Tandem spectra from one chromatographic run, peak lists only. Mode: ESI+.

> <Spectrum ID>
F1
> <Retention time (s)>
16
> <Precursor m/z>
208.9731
| MZ | I |
| :-: | :-: |
| 110.972 | 10 |
| 119.011 | 11 |
| 138.967 | 11 |
| 170.034 | 11 |
| 185.003 | 9 |
| 186.031 | 10 |
| 197.033 | 13 |
| 198.010 | 14 |
| 200.050 | 9 |
| 208.974 | 100 |
END

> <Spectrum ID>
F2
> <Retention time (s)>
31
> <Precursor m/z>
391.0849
| MZ | I |
| :-: | :-: |
| 110.027 | 10 |
| 130.086 | 9 |
| 134.024 | 17 |
| 181.020 | 10 |
| 181.064 | 100 |
| 182.064 | 10 |
| 225.013 | 9 |
| 293.118 | 40 |
| 308.016 | 10 |
| 311.132 | 30 |
END

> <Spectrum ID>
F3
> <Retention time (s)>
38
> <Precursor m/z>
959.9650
| MZ | I |
| :-: | :-: |
| 229.924 | 13 |
| 497.847 | 9 |
| 518.807 | 9 |
| 677.985 | 11 |
| 776.535 | 9 |
| 789.956 | 13 |
| 844.758 | 9 |
| 895.443 | 9 |
| 922.002 | 100 |
| 959.978 | 28 |
END

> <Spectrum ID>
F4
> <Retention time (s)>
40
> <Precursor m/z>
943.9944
| MZ | I |
| :-: | :-: |
| 184.979 | 10 |
| 664.941 | 10 |
| 726.315 | 14 |
| 736.528 | 17 |
| 741.858 | 10 |
| 750.409 | 16 |
| 750.615 | 12 |
| 808.163 | 14 |
| 837.419 | 10 |
| 943.993 | 100 |
END

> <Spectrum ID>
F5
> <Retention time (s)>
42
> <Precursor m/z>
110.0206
| MZ | I |
| :-: | :-: |
| 78.000 | 13 |
| 87.005 | 55 |
| 87.108 | 13 |
| 90.012 | 16 |
| 96.011 | 100 |
| 99.015 | 34 |
| 108.055 | 8 |
END

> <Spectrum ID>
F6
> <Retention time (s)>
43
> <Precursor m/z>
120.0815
| MZ | I |
| :-: | :-: |
| 78.985 | 8 |
| 84.962 | 9 |
| 93.054 | 12 |
| 93.073 | 8 |
| 96.999 | 15 |
| 103.055 | 11 |
| 120.082 | 100 |
END

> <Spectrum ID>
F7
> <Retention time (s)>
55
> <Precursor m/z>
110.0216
| MZ | I |
| :-: | :-: |
| 77.998 | 19 |
| 87.005 | 100 |
| 96.010 | 46 |
| 97.012 | 50 |
| 98.877 | 19 |
| 99.014 | 97 |
| 99.950 | 20 |
| 105.009 | 26 |
| 107.011 | 14 |
| 107.090 | 13 |
END

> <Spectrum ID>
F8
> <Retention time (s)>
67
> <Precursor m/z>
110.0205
| MZ | I |
| :-: | :-: |
| 78.001 | 10 |
| 83.053 | 10 |
| 86.984 | 13 |
| 87.005 | 72 |
| 96.009 | 100 |
| 99.014 | 26 |
| 110.020 | 9 |
END

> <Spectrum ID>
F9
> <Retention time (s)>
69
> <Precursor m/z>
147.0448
| MZ | I |
| :-: | :-: |
| 137.987 | 6 |
| 147.046 | 100 |
END

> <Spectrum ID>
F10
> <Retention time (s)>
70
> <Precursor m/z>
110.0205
| MZ | I |
| :-: | :-: |
| 77.978 | 13 |
| 82.944 | 6 |
| 86.007 | 6 |
| 87.005 | 100 |
| 95.012 | 9 |
| 96.010 | 100 |
| 99.013 | 41 |
| 105.014 | 7 |
| 110.022 | 18 |
END

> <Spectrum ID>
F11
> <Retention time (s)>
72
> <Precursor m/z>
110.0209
| MZ | I |
| :-: | :-: |
| 77.999 | 13 |
| 81.940 | 7 |
| 87.005 | 100 |
| 90.946 | 7 |
| 96.011 | 81 |
| 99.011 | 15 |
| 102.956 | 13 |
| 110.020 | 13 |
END

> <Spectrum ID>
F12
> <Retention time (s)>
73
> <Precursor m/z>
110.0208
| MZ | I |
| :-: | :-: |
| 77.999 | 41 |
| 87.004 | 100 |
| 88.008 | 9 |
| 95.012 | 18 |
| 96.010 | 75 |
| 98.017 | 28 |
| 99.014 | 49 |
| 105.015 | 22 |
| 110.022 | 13 |
END

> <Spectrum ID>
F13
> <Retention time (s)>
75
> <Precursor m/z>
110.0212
| MZ | I |
| :-: | :-: |
| 78.000 | 40 |
| 86.006 | 15 |
| 87.004 | 82 |
| 95.012 | 12 |
| 96.010 | 100 |
| 97.015 | 23 |
| 99.006 | 28 |
| 99.025 | 10 |
| 99.948 | 23 |
| 110.024 | 14 |
END

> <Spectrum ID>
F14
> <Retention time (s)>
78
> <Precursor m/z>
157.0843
| MZ | I |
| :-: | :-: |
| 116.992 | 5 |
| 118.854 | 3 |
| 125.003 | 7 |
| 152.946 | 5 |
| 157.085 | 100 |
END

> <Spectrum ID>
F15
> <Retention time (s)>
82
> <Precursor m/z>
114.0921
| MZ | I |
| :-: | :-: |
| 90.946 | 14 |
| 114.093 | 100 |
END

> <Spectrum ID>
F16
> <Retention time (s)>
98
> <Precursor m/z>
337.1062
| MZ | I |
| :-: | :-: |
| 86.095 | 5 |
| 124.034 | 5 |
| 133.100 | 6 |
| 155.077 | 6 |
| 163.028 | 5 |
| 213.010 | 5 |
| 263.215 | 5 |
| 263.896 | 6 |
| 335.090 | 5 |
| 337.104 | 100 |
END

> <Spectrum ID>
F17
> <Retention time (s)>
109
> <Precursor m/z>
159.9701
| MZ | I |
| :-: | :-: |
| 95.051 | 33 |
| 97.064 | 23 |
| 105.069 | 85 |
| 114.974 | 26 |
| 116.986 | 27 |
| 119.086 | 100 |
| 124.033 | 40 |
| 128.945 | 25 |
| 131.085 | 26 |
| 159.971 | 62 |
END

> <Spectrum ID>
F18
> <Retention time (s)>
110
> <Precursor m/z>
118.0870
| MZ | I |
| :-: | :-: |
| 103.017 | 8 |
| 118.087 | 100 |
END

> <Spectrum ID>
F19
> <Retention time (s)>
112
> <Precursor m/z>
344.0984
| MZ | I |
| :-: | :-: |
| 85.028 | 6 |
| 122.024 | 7 |
| 134.061 | 100 |
| 135.059 | 19 |
| 163.076 | 9 |
| 207.051 | 6 |
| 260.065 | 6 |
| 325.276 | 6 |
| 326.086 | 9 |
| 344.100 | 13 |
END

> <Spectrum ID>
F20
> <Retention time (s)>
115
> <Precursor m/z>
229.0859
| MZ | I |
| :-: | :-: |
| 105.037 | 17 |
| 128.950 | 15 |
| 163.040 | 17 |
| 175.038 | 56 |
| 181.949 | 26 |
| 182.061 | 17 |
| 189.056 | 22 |
| 198.932 | 15 |
| 200.025 | 20 |
| 229.089 | 100 |
END

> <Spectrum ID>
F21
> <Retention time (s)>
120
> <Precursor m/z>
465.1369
| MZ | I |
| :-: | :-: |
| 145.050 | 16 |
| 176.072 | 86 |
| 177.073 | 45 |
| 217.965 | 15 |
| 236.080 | 14 |
| 263.106 | 20 |
| 290.162 | 26 |
| 317.123 | 15 |
| 403.134 | 37 |
| 465.139 | 100 |
END

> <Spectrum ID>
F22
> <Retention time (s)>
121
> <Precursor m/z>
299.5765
| MZ | I |
| :-: | :-: |
| 112.992 | 14 |
| 160.081 | 16 |
| 193.051 | 100 |
| 194.047 | 17 |
| 195.057 | 16 |
| 275.262 | 20 |
| 279.073 | 21 |
| 284.836 | 19 |
| 288.059 | 20 |
| 288.106 | 23 |
END

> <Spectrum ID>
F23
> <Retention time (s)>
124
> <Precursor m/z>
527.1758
| MZ | I |
| :-: | :-: |
| 275.017 | 7 |
| 337.112 | 13 |
| 338.110 | 10 |
| 356.072 | 7 |
| 383.150 | 7 |
| 464.935 | 8 |
| 524.145 | 13 |
| 525.129 | 18 |
| 525.212 | 9 |
| 527.176 | 100 |
END

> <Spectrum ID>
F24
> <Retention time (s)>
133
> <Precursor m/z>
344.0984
| MZ | I |
| :-: | :-: |
| 105.029 | 4 |
| 106.067 | 7 |
| 134.060 | 100 |
| 135.060 | 10 |
| 152.044 | 5 |
| 155.070 | 4 |
| 163.072 | 10 |
| 176.918 | 4 |
| 221.086 | 4 |
| 260.988 | 4 |
END

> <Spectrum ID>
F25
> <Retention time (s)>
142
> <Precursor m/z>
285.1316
| MZ | I |
| :-: | :-: |
| 130.057 | 10 |
| 148.986 | 12 |
| 178.038 | 10 |
| 216.042 | 18 |
| 239.123 | 14 |
| 248.041 | 13 |
| 258.927 | 15 |
| 258.991 | 12 |
| 271.046 | 12 |
| 285.132 | 100 |
END

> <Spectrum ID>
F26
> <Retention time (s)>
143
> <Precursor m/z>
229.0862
| MZ | I |
| :-: | :-: |
| 149.060 | 13 |
| 159.049 | 14 |
| 175.042 | 18 |
| 181.954 | 11 |
| 183.080 | 14 |
| 186.956 | 11 |
| 187.037 | 13 |
| 204.966 | 16 |
| 206.128 | 15 |
| 229.090 | 100 |
END

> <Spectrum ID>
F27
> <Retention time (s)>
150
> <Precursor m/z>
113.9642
| MZ | I |
| :-: | :-: |
| 90.947 | 80 |
| 93.950 | 19 |
| 100.948 | 21 |
| 113.963 | 100 |
END

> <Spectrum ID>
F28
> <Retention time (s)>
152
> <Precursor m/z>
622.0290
| MZ | I |
| :-: | :-: |
| 192.120 | 8 |
| 246.926 | 7 |
| 289.948 | 8 |
| 393.969 | 6 |
| 395.961 | 6 |
| 413.981 | 8 |
| 475.996 | 10 |
| 540.011 | 8 |
| 558.002 | 6 |
| 622.030 | 100 |
END

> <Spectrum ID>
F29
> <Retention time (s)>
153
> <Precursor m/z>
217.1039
| MZ | I |
| :-: | :-: |
| 103.056 | 11 |
| 116.053 | 20 |
| 121.064 | 90 |
| 122.071 | 9 |
| 134.061 | 100 |
| 135.066 | 36 |
| 138.089 | 11 |
| 152.070 | 10 |
| 194.945 | 9 |
| 209.085 | 12 |
END

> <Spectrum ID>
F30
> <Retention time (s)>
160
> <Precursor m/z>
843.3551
| MZ | I |
| :-: | :-: |
| 121.068 | 14 |
| 152.108 | 22 |
| 187.064 | 18 |
| 207.063 | 16 |
| 224.106 | 66 |
| 602.245 | 17 |
| 603.245 | 27 |
| 655.965 | 14 |
| 807.039 | 14 |
| 843.360 | 100 |
END

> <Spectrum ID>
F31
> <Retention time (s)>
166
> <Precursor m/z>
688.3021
| MZ | I |
| :-: | :-: |
| 121.067 | 31 |
| 152.106 | 29 |
| 195.084 | 33 |
| 213.091 | 100 |
| 214.096 | 17 |
| 274.071 | 43 |
| 275.079 | 26 |
| 375.147 | 32 |
| 685.183 | 25 |
| 688.298 | 86 |
END

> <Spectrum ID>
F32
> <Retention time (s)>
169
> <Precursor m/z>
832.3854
| MZ | I |
| :-: | :-: |
| 177.031 | 8 |
| 306.072 | 6 |
| 587.284 | 5 |
| 603.310 | 10 |
| 621.311 | 8 |
| 649.327 | 6 |
| 703.343 | 6 |
| 749.359 | 6 |
| 814.402 | 7 |
| 832.392 | 100 |
END

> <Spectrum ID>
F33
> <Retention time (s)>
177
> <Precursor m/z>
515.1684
| MZ | I |
| :-: | :-: |
| 264.101 | 6 |
| 268.925 | 5 |
| 269.078 | 100 |
| 270.087 | 17 |
| 289.056 | 5 |
| 400.142 | 5 |
| 426.152 | 7 |
| 468.167 | 9 |
| 512.154 | 15 |
| 513.168 | 9 |
END

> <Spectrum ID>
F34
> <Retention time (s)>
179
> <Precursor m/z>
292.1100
| MZ | I |
| :-: | :-: |
| 83.049 | 3 |
| 118.066 | 3 |
| 142.046 | 3 |
| 157.077 | 13 |
| 175.052 | 11 |
| 184.122 | 3 |
| 262.018 | 3 |
| 267.040 | 3 |
| 277.088 | 3 |
| 292.109 | 100 |
END

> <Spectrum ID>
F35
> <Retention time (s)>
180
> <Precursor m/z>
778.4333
| MZ | I |
| :-: | :-: |
| 207.069 | 9 |
| 213.094 | 13 |
| 305.979 | 8 |
| 306.188 | 8 |
| 375.089 | 8 |
| 380.210 | 8 |
| 501.129 | 11 |
| 595.169 | 8 |
| 750.421 | 7 |
| 778.438 | 100 |
END

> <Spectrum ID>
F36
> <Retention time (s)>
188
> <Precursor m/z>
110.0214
| MZ | I |
| :-: | :-: |
| 78.001 | 17 |
| 86.009 | 28 |
| 87.006 | 100 |
| 94.996 | 13 |
| 96.010 | 63 |
END

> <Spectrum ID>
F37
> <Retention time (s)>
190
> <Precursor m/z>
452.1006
| MZ | I |
| :-: | :-: |
| 175.042 | 27 |
| 187.040 | 21 |
| 203.072 | 100 |
| 204.073 | 27 |
| 225.153 | 11 |
| 226.117 | 12 |
| 245.083 | 73 |
| 288.099 | 14 |
| 296.944 | 16 |
| 450.147 | 20 |
END

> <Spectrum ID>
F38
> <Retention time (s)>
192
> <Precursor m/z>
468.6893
| MZ | I |
| :-: | :-: |
| 87.007 | 5 |
| 130.069 | 7 |
| 160.041 | 7 |
| 177.060 | 6 |
| 232.101 | 7 |
| 239.126 | 7 |
| 279.122 | 7 |
| 395.146 | 7 |
| 460.146 | 6 |
| 468.691 | 100 |
END

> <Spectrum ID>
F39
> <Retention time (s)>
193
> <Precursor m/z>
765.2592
| MZ | I |
| :-: | :-: |
| 207.068 | 8 |
| 421.208 | 10 |
| 439.213 | 15 |
| 457.228 | 12 |
| 501.226 | 11 |
| 581.175 | 9 |
| 599.182 | 9 |
| 701.216 | 100 |
| 702.220 | 36 |
| 719.226 | 8 |
END

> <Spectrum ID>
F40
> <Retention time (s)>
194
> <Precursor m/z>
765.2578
| MZ | I |
| :-: | :-: |
| 421.207 | 24 |
| 439.215 | 34 |
| 465.198 | 14 |
| 483.209 | 26 |
| 484.203 | 14 |
| 493.158 | 21 |
| 701.154 | 17 |
| 701.212 | 100 |
| 702.235 | 46 |
| 719.223 | 16 |
END

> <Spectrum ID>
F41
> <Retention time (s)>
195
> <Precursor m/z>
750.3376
| MZ | I |
| :-: | :-: |
| 199.153 | 32 |
| 247.149 | 33 |
| 425.232 | 59 |
| 426.233 | 35 |
| 443.241 | 40 |
| 497.285 | 30 |
| 557.306 | 62 |
| 563.293 | 49 |
| 618.333 | 31 |
| 653.350 | 100 |
END

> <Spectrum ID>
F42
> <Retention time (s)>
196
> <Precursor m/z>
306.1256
| MZ | I |
| :-: | :-: |
| 130.067 | 26 |
| 189.062 | 16 |
| 199.047 | 12 |
| 199.075 | 8 |
| 218.880 | 8 |
| 220.107 | 11 |
| 227.201 | 8 |
| 229.032 | 8 |
| 249.103 | 12 |
| 306.124 | 100 |
END

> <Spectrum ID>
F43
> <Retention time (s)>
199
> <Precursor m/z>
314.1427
| MZ | I |
| :-: | :-: |
| 122.101 | 7 |
| 149.061 | 69 |
| 150.064 | 7 |
| 162.087 | 6 |
| 178.123 | 9 |
| 204.135 | 9 |
| 220.138 | 15 |
| 255.096 | 6 |
| 298.154 | 11 |
| 314.141 | 100 |
END

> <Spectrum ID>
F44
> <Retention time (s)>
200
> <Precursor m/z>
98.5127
| MZ | I |
| :-: | :-: |
| 87.005 | 100 |
| 88.004 | 28 |
| 88.025 | 20 |
| 93.082 | 27 |
| 96.010 | 53 |
| 96.033 | 23 |
END

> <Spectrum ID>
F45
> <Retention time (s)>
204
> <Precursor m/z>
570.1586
| MZ | I |
| :-: | :-: |
| 147.044 | 21 |
| 177.034 | 32 |
| 180.050 | 17 |
| 226.049 | 21 |
| 275.052 | 39 |
| 404.096 | 100 |
| 405.099 | 20 |
| 552.147 | 97 |
| 554.140 | 14 |
| 570.156 | 19 |
END

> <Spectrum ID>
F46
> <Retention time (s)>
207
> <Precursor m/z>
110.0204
| MZ | I |
| :-: | :-: |
| 77.997 | 14 |
| 87.005 | 100 |
| 88.896 | 5 |
| 96.011 | 79 |
| 99.017 | 9 |
| 105.017 | 11 |
| 106.015 | 8 |
| 110.023 | 12 |
END

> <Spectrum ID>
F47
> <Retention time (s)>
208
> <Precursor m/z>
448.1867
| MZ | I |
| :-: | :-: |
| 137.059 | 19 |
| 143.083 | 17 |
| 157.066 | 15 |
| 169.068 | 23 |
| 199.112 | 35 |
| 200.124 | 16 |
| 229.094 | 16 |
| 367.164 | 20 |
| 369.176 | 35 |
| 448.187 | 100 |
END

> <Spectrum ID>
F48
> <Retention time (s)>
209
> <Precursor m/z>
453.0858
| MZ | I |
| :-: | :-: |
| 147.045 | 3 |
| 175.042 | 14 |
| 187.039 | 11 |
| 203.071 | 100 |
| 204.007 | 2 |
| 204.074 | 11 |
| 245.082 | 46 |
| 246.081 | 5 |
| 247.084 | 2 |
| 411.121 | 2 |
END

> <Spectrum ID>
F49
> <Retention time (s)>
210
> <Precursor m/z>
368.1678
| MZ | I |
| :-: | :-: |
| 85.028 | 14 |
| 121.101 | 15 |
| 195.105 | 14 |
| 196.133 | 9 |
| 252.885 | 9 |
| 259.052 | 11 |
| 267.099 | 10 |
| 350.162 | 20 |
| 359.160 | 18 |
| 368.167 | 100 |
END

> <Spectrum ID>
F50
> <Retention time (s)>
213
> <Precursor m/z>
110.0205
| MZ | I |
| :-: | :-: |
| 78.000 | 22 |
| 86.008 | 20 |
| 87.005 | 100 |
| 91.957 | 9 |
| 96.011 | 92 |
| 97.010 | 14 |
| 106.013 | 30 |
| 110.022 | 14 |
END

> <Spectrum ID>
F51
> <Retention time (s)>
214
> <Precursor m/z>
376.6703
| MZ | I |
| :-: | :-: |
| 230.117 | 8 |
| 259.096 | 5 |
| 272.129 | 7 |
| 340.659 | 11 |
| 341.157 | 6 |
| 354.655 | 48 |
| 355.158 | 14 |
| 362.673 | 8 |
| 374.195 | 11 |
| 376.670 | 100 |
END

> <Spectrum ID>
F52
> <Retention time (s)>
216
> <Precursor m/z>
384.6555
| MZ | I |
| :-: | :-: |
| 107.049 | 11 |
| 119.045 | 10 |
| 237.170 | 12 |
| 348.666 | 15 |
| 360.150 | 11 |
| 363.137 | 29 |
| 373.093 | 12 |
| 376.147 | 11 |
| 380.121 | 10 |
| 384.658 | 100 |
END

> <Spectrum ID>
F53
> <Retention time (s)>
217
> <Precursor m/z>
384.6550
| MZ | I |
| :-: | :-: |
| 105.036 | 18 |
| 140.067 | 16 |
| 177.045 | 11 |
| 218.163 | 13 |
| 224.997 | 15 |
| 352.189 | 11 |
| 362.168 | 11 |
| 375.653 | 22 |
| 383.152 | 11 |
| 384.658 | 100 |
END

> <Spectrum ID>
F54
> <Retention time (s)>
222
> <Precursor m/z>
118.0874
| MZ | I |
| :-: | :-: |
| 107.017 | 11 |
| 118.087 | 100 |
END

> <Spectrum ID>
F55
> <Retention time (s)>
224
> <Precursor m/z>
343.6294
| MZ | I |
| :-: | :-: |
| 81.064 | 22 |
| 116.987 | 27 |
| 206.074 | 23 |
| 229.098 | 25 |
| 241.106 | 32 |
| 250.103 | 23 |
| 259.109 | 100 |
| 272.098 | 36 |
| 280.119 | 45 |
| 297.178 | 23 |
END

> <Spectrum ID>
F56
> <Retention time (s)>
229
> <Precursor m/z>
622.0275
| MZ | I |
| :-: | :-: |
| 201.165 | 7 |
| 337.102 | 10 |
| 393.970 | 20 |
| 409.203 | 8 |
| 434.207 | 6 |
| 475.999 | 6 |
| 487.238 | 16 |
| 539.996 | 15 |
| 547.247 | 9 |
| 622.027 | 100 |
END

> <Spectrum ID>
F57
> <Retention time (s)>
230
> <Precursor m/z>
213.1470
| MZ | I |
| :-: | :-: |
| 128.065 | 9 |
| 143.990 | 8 |
| 147.074 | 6 |
| 162.009 | 8 |
| 183.010 | 8 |
| 184.048 | 16 |
| 195.123 | 11 |
| 198.072 | 6 |
| 207.042 | 10 |
| 213.147 | 100 |
END

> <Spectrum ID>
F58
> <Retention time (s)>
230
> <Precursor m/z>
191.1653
| MZ | I |
| :-: | :-: |
| 115.116 | 65 |
| 139.029 | 20 |
| 159.000 | 22 |
| 166.979 | 15 |
| 168.018 | 26 |
| 169.986 | 27 |
| 172.034 | 33 |
| 180.023 | 100 |
END

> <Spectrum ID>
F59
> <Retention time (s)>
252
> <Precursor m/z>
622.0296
| MZ | I |
| :-: | :-: |
| 244.924 | 5 |
| 246.018 | 6 |
| 329.960 | 6 |
| 331.959 | 6 |
| 337.109 | 24 |
| 349.970 | 13 |
| 415.172 | 6 |
| 477.987 | 9 |
| 569.073 | 5 |
| 622.027 | 100 |
END

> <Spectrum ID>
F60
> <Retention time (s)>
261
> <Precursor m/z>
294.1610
| MZ | I |
| :-: | :-: |
| 92.050 | 19 |
| 120.043 | 61 |
| 134.061 | 37 |
| 144.083 | 100 |
| 147.041 | 10 |
| 179.143 | 9 |
| 225.051 | 9 |
| 242.924 | 9 |
| 252.968 | 10 |
| 274.140 | 8 |
END

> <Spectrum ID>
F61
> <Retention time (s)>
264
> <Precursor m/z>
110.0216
| MZ | I |
| :-: | :-: |
| 77.996 | 10 |
| 86.006 | 11 |
| 87.005 | 100 |
| 96.010 | 50 |
| 99.013 | 11 |
| 99.950 | 5 |
| 105.016 | 9 |
END

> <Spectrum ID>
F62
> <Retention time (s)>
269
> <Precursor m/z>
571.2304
| MZ | I |
| :-: | :-: |
| 79.053 | 8 |
| 226.953 | 10 |
| 243.006 | 8 |
| 296.136 | 22 |
| 297.070 | 10 |
| 297.110 | 100 |
| 298.117 | 16 |
| 344.952 | 9 |
| 372.796 | 10 |
| 501.313 | 8 |
END

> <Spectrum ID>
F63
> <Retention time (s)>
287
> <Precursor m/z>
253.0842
| MZ | I |
| :-: | :-: |
| 107.052 | 8 |
| 108.056 | 6 |
| 110.977 | 7 |
| 131.000 | 7 |
| 132.904 | 9 |
| 164.875 | 8 |
| 167.094 | 9 |
| 214.217 | 6 |
| 234.149 | 6 |
| 253.085 | 100 |
END

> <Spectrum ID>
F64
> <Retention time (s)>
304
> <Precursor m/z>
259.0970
| MZ | I |
| :-: | :-: |
| 99.085 | 7 |
| 131.050 | 7 |
| 187.059 | 6 |
| 201.054 | 7 |
| 205.121 | 7 |
| 229.049 | 26 |
| 243.071 | 13 |
| 244.066 | 14 |
| 245.079 | 7 |
| 259.100 | 100 |
END

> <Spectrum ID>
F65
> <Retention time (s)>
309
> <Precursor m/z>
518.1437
| MZ | I |
| :-: | :-: |
| 161.057 | 7 |
| 201.065 | 5 |
| 228.078 | 5 |
| 259.050 | 21 |
| 273.066 | 26 |
| 274.071 | 100 |
| 275.072 | 26 |
| 295.151 | 6 |
| 507.509 | 6 |
| 518.142 | 18 |
END

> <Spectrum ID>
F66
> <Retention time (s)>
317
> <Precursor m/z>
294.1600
| MZ | I |
| :-: | :-: |
| 116.049 | 7 |
| 134.062 | 80 |
| 135.065 | 8 |
| 144.085 | 12 |
| 182.997 | 7 |
| 189.052 | 5 |
| 250.949 | 8 |
| 272.131 | 6 |
| 289.102 | 5 |
| 294.164 | 100 |
END

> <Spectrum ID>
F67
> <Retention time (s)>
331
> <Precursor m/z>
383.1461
| MZ | I |
| :-: | :-: |
| 175.039 | 4 |
| 229.082 | 6 |
| 230.090 | 3 |
| 257.061 | 5 |
| 266.074 | 13 |
| 303.057 | 8 |
| 362.099 | 8 |
| 371.107 | 36 |
| 380.107 | 12 |
| 383.146 | 100 |
END

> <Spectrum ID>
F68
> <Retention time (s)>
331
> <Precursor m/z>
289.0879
| MZ | I |
| :-: | :-: |
| 211.079 | 10 |
| 229.087 | 60 |
| 248.061 | 18 |
| 251.072 | 17 |
| 257.062 | 27 |
| 266.073 | 72 |
| 269.073 | 14 |
| 273.062 | 16 |
| 275.076 | 100 |
| 276.077 | 10 |
END

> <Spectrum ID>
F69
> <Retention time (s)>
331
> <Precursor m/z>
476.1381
| MZ | I |
| :-: | :-: |
| 175.040 | 7 |
| 229.087 | 84 |
| 230.088 | 12 |
| 251.069 | 100 |
| 252.074 | 11 |
| 266.069 | 6 |
| 269.078 | 39 |
| 303.056 | 5 |
| 362.098 | 4 |
| 371.110 | 10 |
END

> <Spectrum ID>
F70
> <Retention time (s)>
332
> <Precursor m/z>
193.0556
| MZ | I |
| :-: | :-: |
| 135.044 | 15 |
| 143.026 | 11 |
| 150.030 | 6 |
| 152.034 | 14 |
| 161.035 | 28 |
| 170.047 | 9 |
| 178.029 | 9 |
| 184.055 | 8 |
| 185.062 | 6 |
| 193.052 | 100 |
END

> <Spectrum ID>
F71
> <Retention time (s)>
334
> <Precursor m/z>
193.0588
| MZ | I |
| :-: | :-: |
| 128.069 | 27 |
| 161.037 | 86 |
| 161.084 | 13 |
| 170.039 | 100 |
END

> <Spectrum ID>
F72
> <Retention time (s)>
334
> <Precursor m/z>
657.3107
| MZ | I |
| :-: | :-: |
| 169.083 | 4 |
| 187.097 | 6 |
| 227.090 | 3 |
| 227.128 | 4 |
| 228.043 | 3 |
| 268.128 | 4 |
| 413.176 | 26 |
| 453.209 | 9 |
| 528.217 | 4 |
| 657.308 | 100 |
END

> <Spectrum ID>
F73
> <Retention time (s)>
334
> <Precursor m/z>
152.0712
| MZ | I |
| :-: | :-: |
| 107.053 | 7 |
| 107.078 | 6 |
| 112.003 | 7 |
| 134.056 | 6 |
| 135.070 | 12 |
| 136.039 | 7 |
| 136.076 | 4 |
| 136.906 | 3 |
| 146.023 | 6 |
| 152.072 | 100 |
END

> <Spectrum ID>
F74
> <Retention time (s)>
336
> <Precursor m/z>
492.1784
| MZ | I |
| :-: | :-: |
| 251.073 | 6 |
| 264.099 | 100 |
| 265.100 | 10 |
| 266.106 | 5 |
| 282.112 | 24 |
| 401.246 | 5 |
| 445.232 | 9 |
| 446.236 | 5 |
| 489.226 | 43 |
| 490.223 | 16 |
END

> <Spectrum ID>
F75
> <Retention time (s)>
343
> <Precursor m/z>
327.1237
| MZ | I |
| :-: | :-: |
| 83.050 | 75 |
| 227.075 | 34 |
| 242.084 | 96 |
| 268.071 | 35 |
| 270.077 | 57 |
| 271.090 | 43 |
| 275.122 | 25 |
| 291.196 | 100 |
| 299.124 | 46 |
| 327.124 | 98 |
END

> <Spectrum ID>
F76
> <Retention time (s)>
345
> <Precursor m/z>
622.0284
| MZ | I |
| :-: | :-: |
| 281.046 | 6 |
| 281.077 | 7 |
| 361.234 | 100 |
| 362.235 | 18 |
| 365.098 | 6 |
| 365.136 | 26 |
| 393.961 | 6 |
| 402.045 | 6 |
| 540.020 | 13 |
| 622.029 | 86 |
END

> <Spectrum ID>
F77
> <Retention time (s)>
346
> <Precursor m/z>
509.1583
| MZ | I |
| :-: | :-: |
| 229.054 | 3 |
| 251.068 | 31 |
| 252.075 | 4 |
| 269.082 | 9 |
| 275.077 | 2 |
| 281.080 | 100 |
| 282.081 | 12 |
| 299.089 | 28 |
| 300.090 | 2 |
| 395.334 | 2 |
END

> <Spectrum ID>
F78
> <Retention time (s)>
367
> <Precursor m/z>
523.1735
| MZ | I |
| :-: | :-: |
| 265.084 | 100 |
| 266.087 | 14 |
| 281.079 | 20 |
| 282.082 | 3 |
| 299.093 | 3 |
END

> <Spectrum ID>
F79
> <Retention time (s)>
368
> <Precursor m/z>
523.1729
| MZ | I |
| :-: | :-: |
| 265.084 | 100 |
| 266.089 | 14 |
| 267.103 | 2 |
| 281.079 | 23 |
| 282.079 | 3 |
| 299.088 | 4 |
END

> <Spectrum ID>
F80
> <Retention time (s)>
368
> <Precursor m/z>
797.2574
| MZ | I |
| :-: | :-: |
| 281.024 | 5 |
| 281.079 | 100 |
| 282.027 | 4 |
| 282.080 | 15 |
| 282.161 | 4 |
| 283.701 | 3 |
| 299.092 | 23 |
| 300.092 | 11 |
| 539.169 | 21 |
| 540.173 | 12 |
END

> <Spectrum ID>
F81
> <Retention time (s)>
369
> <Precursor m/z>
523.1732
| MZ | I |
| :-: | :-: |
| 265.085 | 100 |
| 266.087 | 15 |
| 272.058 | 5 |
| 281.079 | 20 |
| 507.508 | 4 |
END

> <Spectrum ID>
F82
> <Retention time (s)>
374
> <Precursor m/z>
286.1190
| MZ | I |
| :-: | :-: |
| 126.997 | 6 |
| 174.966 | 7 |
| 196.113 | 5 |
| 227.993 | 6 |
| 242.088 | 11 |
| 244.940 | 5 |
| 270.074 | 10 |
| 271.040 | 7 |
| 273.070 | 7 |
| 286.117 | 100 |
END

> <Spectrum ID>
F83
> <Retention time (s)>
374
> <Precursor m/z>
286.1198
| MZ | I |
| :-: | :-: |
| 178.054 | 5 |
| 241.077 | 5 |
| 242.078 | 4 |
| 243.083 | 9 |
| 255.108 | 5 |
| 257.067 | 4 |
| 270.075 | 13 |
| 271.084 | 17 |
| 272.087 | 6 |
| 286.116 | 100 |
END

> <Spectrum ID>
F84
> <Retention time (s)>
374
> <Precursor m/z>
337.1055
| MZ | I |
| :-: | :-: |
| 89.062 | 8 |
| 159.119 | 5 |
| 173.028 | 5 |
| 210.969 | 6 |
| 235.168 | 9 |
| 236.176 | 6 |
| 264.174 | 5 |
| 283.061 | 5 |
| 318.891 | 5 |
| 337.107 | 100 |
END

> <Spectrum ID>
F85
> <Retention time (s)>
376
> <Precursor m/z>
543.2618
| MZ | I |
| :-: | :-: |
| 280.131 | 100 |
| 281.136 | 17 |
| 282.133 | 3 |
| 286.120 | 28 |
| 287.122 | 8 |
| 296.110 | 3 |
| 298.146 | 3 |
| 498.501 | 2 |
| 507.500 | 5 |
| 507.992 | 2 |
END

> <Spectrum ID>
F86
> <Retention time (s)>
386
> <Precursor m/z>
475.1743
| MZ | I |
| :-: | :-: |
| 175.041 | 45 |
| 176.041 | 23 |
| 187.039 | 28 |
| 203.074 | 100 |
| 204.074 | 60 |
| 229.085 | 47 |
| 231.096 | 21 |
| 245.087 | 38 |
| 251.067 | 40 |
| 324.132 | 20 |
END

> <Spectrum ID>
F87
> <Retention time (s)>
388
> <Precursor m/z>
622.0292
| MZ | I |
| :-: | :-: |
| 245.936 | 11 |
| 246.920 | 6 |
| 269.939 | 6 |
| 338.103 | 7 |
| 351.962 | 9 |
| 418.663 | 8 |
| 540.005 | 6 |
| 541.013 | 6 |
| 599.172 | 6 |
| 622.031 | 100 |
END

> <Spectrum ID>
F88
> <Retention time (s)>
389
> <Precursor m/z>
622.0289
| MZ | I |
| :-: | :-: |
| 285.949 | 7 |
| 309.951 | 7 |
| 331.956 | 11 |
| 393.976 | 7 |
| 540.006 | 23 |
| 542.235 | 8 |
| 545.382 | 10 |
| 558.020 | 8 |
| 559.972 | 6 |
| 622.030 | 100 |
END

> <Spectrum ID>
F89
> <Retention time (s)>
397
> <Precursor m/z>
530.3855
| MZ | I |
| :-: | :-: |
| 182.125 | 5 |
| 258.089 | 10 |
| 273.063 | 17 |
| 283.067 | 6 |
| 287.076 | 11 |
| 288.089 | 89 |
| 290.093 | 9 |
| 398.085 | 6 |
| 427.121 | 7 |
| 530.386 | 100 |
END

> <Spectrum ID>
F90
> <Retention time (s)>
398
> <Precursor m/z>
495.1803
| MZ | I |
| :-: | :-: |
| 184.076 | 12 |
| 248.151 | 11 |
| 251.069 | 53 |
| 265.085 | 13 |
| 267.100 | 100 |
| 268.105 | 15 |
| 269.074 | 17 |
| 283.088 | 14 |
| 308.126 | 11 |
| 493.170 | 14 |
END

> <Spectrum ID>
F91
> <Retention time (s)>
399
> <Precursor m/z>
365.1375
| MZ | I |
| :-: | :-: |
| 131.087 | 10 |
| 143.091 | 11 |
| 145.103 | 10 |
| 245.114 | 16 |
| 262.036 | 11 |
| 304.278 | 10 |
| 322.935 | 9 |
| 340.141 | 10 |
| 354.170 | 9 |
| 365.138 | 100 |
END

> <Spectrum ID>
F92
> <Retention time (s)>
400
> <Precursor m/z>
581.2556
| MZ | I |
| :-: | :-: |
| 187.096 | 4 |
| 188.099 | 2 |
| 191.019 | 2 |
| 297.113 | 2 |
| 337.106 | 30 |
| 338.106 | 7 |
| 355.137 | 6 |
| 395.165 | 5 |
| 461.679 | 2 |
| 581.256 | 100 |
END

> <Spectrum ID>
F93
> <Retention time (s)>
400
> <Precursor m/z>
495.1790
| MZ | I |
| :-: | :-: |
| 251.070 | 48 |
| 252.076 | 9 |
| 265.085 | 19 |
| 267.100 | 53 |
| 268.102 | 12 |
| 285.110 | 23 |
| 286.113 | 6 |
| 493.118 | 13 |
| 493.164 | 100 |
| 495.179 | 14 |
END

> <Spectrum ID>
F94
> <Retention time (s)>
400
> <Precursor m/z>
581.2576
| MZ | I |
| :-: | :-: |
| 187.100 | 2 |
| 209.083 | 2 |
| 267.098 | 2 |
| 337.107 | 18 |
| 338.116 | 3 |
| 355.138 | 2 |
| 395.169 | 3 |
| 561.287 | 2 |
| 579.284 | 2 |
| 581.257 | 100 |
END

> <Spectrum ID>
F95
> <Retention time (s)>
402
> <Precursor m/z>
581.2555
| MZ | I |
| :-: | :-: |
| 227.129 | 5 |
| 303.059 | 4 |
| 324.125 | 7 |
| 337.108 | 5 |
| 355.126 | 5 |
| 357.152 | 4 |
| 395.172 | 10 |
| 492.220 | 4 |
| 579.264 | 15 |
| 581.256 | 100 |
END

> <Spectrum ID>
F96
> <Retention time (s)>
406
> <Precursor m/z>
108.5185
| MZ | I |
| :-: | :-: |
| 78.002 | 11 |
| 86.731 | 7 |
| 87.006 | 9 |
| 96.010 | 25 |
| 97.517 | 25 |
| 98.191 | 6 |
| 98.407 | 8 |
| 98.512 | 100 |
| 98.674 | 5 |
| 106.539 | 9 |
END

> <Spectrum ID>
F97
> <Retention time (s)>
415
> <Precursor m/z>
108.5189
| MZ | I |
| :-: | :-: |
| 87.005 | 100 |
| 87.089 | 42 |
| 96.008 | 94 |
| 98.017 | 44 |
END

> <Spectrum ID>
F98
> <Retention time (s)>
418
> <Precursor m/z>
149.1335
| MZ | I |
| :-: | :-: |
| 90.905 | 5 |
| 93.072 | 22 |
| 105.035 | 16 |
| 107.088 | 15 |
| 107.950 | 6 |
| 115.046 | 4 |
| 121.101 | 4 |
| 132.004 | 10 |
| 149.134 | 100 |
END

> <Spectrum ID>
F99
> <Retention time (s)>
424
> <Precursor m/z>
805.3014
| MZ | I |
| :-: | :-: |
| 185.965 | 4 |
| 208.932 | 3 |
| 252.067 | 3 |
| 265.082 | 17 |
| 266.090 | 3 |
| 356.838 | 3 |
| 493.165 | 100 |
| 494.168 | 23 |
| 495.175 | 3 |
| 509.163 | 3 |
END

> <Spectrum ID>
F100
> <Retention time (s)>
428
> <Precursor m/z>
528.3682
| MZ | I |
| :-: | :-: |
| 83.052 | 13 |
| 100.077 | 9 |
| 145.105 | 6 |
| 191.148 | 6 |
| 231.144 | 6 |
| 339.193 | 7 |
| 345.922 | 6 |
| 451.312 | 8 |
| 469.302 | 7 |
| 528.369 | 100 |
END

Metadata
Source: Citrus sinensis
Mass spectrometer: maXis 4G
Preparation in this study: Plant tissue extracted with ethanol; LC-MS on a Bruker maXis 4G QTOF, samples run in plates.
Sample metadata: genotype: rootstock: 897 (Cleo x Flying Dragon Trifoliate); strain: Ruby Red; material: Roots; health: Non-Survivor; hlb disease rating: 1
Dataset: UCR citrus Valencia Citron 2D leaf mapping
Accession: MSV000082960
